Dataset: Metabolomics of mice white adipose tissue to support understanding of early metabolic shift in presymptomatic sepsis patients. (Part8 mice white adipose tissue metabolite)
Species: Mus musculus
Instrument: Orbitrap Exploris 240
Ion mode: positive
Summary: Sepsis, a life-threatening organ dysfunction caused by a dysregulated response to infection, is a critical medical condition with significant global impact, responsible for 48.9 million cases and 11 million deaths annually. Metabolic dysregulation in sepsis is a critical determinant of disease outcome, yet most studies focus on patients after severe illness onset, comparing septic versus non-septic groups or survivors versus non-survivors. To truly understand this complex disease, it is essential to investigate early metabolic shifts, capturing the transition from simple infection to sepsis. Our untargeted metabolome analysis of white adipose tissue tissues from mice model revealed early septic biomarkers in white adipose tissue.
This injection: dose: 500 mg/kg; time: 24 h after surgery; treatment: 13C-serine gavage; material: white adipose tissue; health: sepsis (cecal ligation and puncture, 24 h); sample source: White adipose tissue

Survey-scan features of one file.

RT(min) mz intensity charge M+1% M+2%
7.27 336.165 4.7e5 - - -
7.27 885.973 3.0e5 - - -
7.27 732.423 2.8e5 3 124 -
7.27 746.928 2.3e5 - - -
7.28 181.071 9.2e5 - - -
7.28 163.060 9.1e5 - - -
7.28 88.021 7.5e5 - - -
7.28 133.101 6.8e5 - - -
7.28 93.070 5.2e5 - - -
7.28 189.037 4.2e5 - - -
7.28 697.397 4.1e5 3 86 -
7.28 179.961 4.1e5 - - -
7.28 792.872 3.9e5 - - -
7.28 601.692 3.6e5 - - -
7.28 792.972 3.4e5 - - -
7.28 793.128 3.0e5 - - -
7.28 731.960 2.9e5 - - -
7.28 133.065 2.7e5 - - -
7.28 167.055 2.4e5 - - -
7.28 149.045 2.1e5 - - -
7.28 193.122 1.7e5 - - -
7.29 123.117 1.0e6 - - -
7.29 151.112 9.5e5 - - -
7.29 203.128 8.2e5 - - -
7.29 189.112 7.9e5 - - -
7.29 171.102 7.1e5 - - -
7.29 265.035 7.1e5 - - -
7.29 223.130 5.4e5 - - -
7.29 687.372 5.0e5 - - -
7.29 726.049 4.9e5 - - -
7.29 824.444 4.1e5 - - -
7.29 202.144 3.6e5 - - -
7.29 217.143 3.5e5 - - -
7.29 183.102 3.3e5 - - -
7.29 789.630 2.7e5 - - -
7.29 125.096 2.6e5 - - -
7.30 725.714 7.9e5 - - -
7.30 842.253 3.5e5 - - -
7.30 171.138 3.2e5 - - -
7.30 836.973 2.6e5 - - -
